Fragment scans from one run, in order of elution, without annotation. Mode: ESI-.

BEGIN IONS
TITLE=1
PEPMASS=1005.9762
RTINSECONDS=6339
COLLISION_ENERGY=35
643.9751 6
744.2611 5
794.0183 6
965.8945 5
982.4226 5
986.0219 100
987.0774 9
END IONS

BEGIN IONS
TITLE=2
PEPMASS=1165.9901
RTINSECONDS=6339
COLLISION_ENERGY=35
806.0995 9
824.8228 10
906.0634 6
910.1322 16
974.0010 7
1006.1064 100
1017.6475 18
1026.2163 4
1038.1007 5
1073.5563 25
1075.4175 7
1119.2277 10
1121.8251 6
1146.0272 13
1148.0490 4
END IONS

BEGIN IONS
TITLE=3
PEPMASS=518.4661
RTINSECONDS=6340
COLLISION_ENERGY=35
266.0748 5
313.9449 17
355.7940 12
385.7851 6
392.3270 5
425.4982 7
428.5252 8
429.9933 39
430.7223 5
442.6810 15
445.2798 5
451.3801 14
454.8398 9
456.2756 12
457.3817 22
458.3391 8
461.7543 6
465.7991 16
471.6673 36
473.1190 38
473.9016 71
474.8081 100
476.3888 24
481.4456 26
482.8922 11
487.7527 6
488.4609 8
489.3123 10
491.4264 25
497.8124 21
499.2559 6
500.0411 28
500.9971 10
504.2380 6
505.0146 14
506.4507 17
END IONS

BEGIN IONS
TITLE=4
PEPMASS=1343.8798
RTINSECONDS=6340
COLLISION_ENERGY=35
810.2997 15
1125.4174 16
1207.5000 100
1209.2690 11
1269.2961 11
1282.8171 21
1314.5485 15
1323.2866 45
END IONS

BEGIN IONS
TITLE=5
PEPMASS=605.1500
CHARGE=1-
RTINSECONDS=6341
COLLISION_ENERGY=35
269.0768 100
443.2878 4
473.1630 37
545.1949 20
563.2165 49
END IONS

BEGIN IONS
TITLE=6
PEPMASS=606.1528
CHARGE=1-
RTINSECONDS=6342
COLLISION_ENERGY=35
269.0677 100
270.0720 14
443.1453 4
473.1923 27
474.1818 9
545.2462 18
546.3901 5
563.2083 32
564.2410 16
END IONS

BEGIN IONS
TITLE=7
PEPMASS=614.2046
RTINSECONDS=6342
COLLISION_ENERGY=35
198.8547 17
217.8029 24
296.2604 24
464.9027 19
467.8860 14
468.9368 20
489.0614 14
498.7272 21
499.8904 18
507.8948 50
508.7282 13
510.6538 16
523.7986 100
524.7631 54
525.8012 21
526.7315 11
533.2288 24
539.6392 26
541.1404 24
551.8184 35
557.6409 19
558.7757 17
563.8186 40
567.7990 61
569.1910 60
569.9648 88
570.7125 55
571.3979 16
578.4725 51
581.5578 38
583.5645 19
590.7681 14
595.8480 76
597.2419 18
600.1859 25
601.3380 15
END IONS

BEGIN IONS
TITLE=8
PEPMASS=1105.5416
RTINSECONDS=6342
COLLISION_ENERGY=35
644.1454 5
744.1506 8
894.0712 8
1065.9899 10
1085.4254 8
1086.1241 100
END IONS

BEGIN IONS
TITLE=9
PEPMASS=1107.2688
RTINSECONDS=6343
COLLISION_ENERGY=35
563.3119 9
745.1097 5
856.9576 7
879.1603 11
917.4507 6
1060.1353 7
1061.4880 6
1080.3025 5
1087.0789 100
END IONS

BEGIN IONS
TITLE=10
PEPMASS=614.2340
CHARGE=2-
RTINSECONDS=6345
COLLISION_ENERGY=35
480.1837 50
483.2874 47
524.0349 21
542.8122 68
551.7216 81
568.7500 30
569.9966 100
570.6226 41
592.3487 84
595.6567 18
1167.6584 22
END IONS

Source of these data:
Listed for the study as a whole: Petroselinum crispum, blank sample
Mass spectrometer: LTQ-FT (Thermo Fisher Scientific)
Sample: treatment: cultivation shelf grown; cultivar: Paramount; organism: Petroselinum crispum
Dataset: LC-MS analysis of parsley
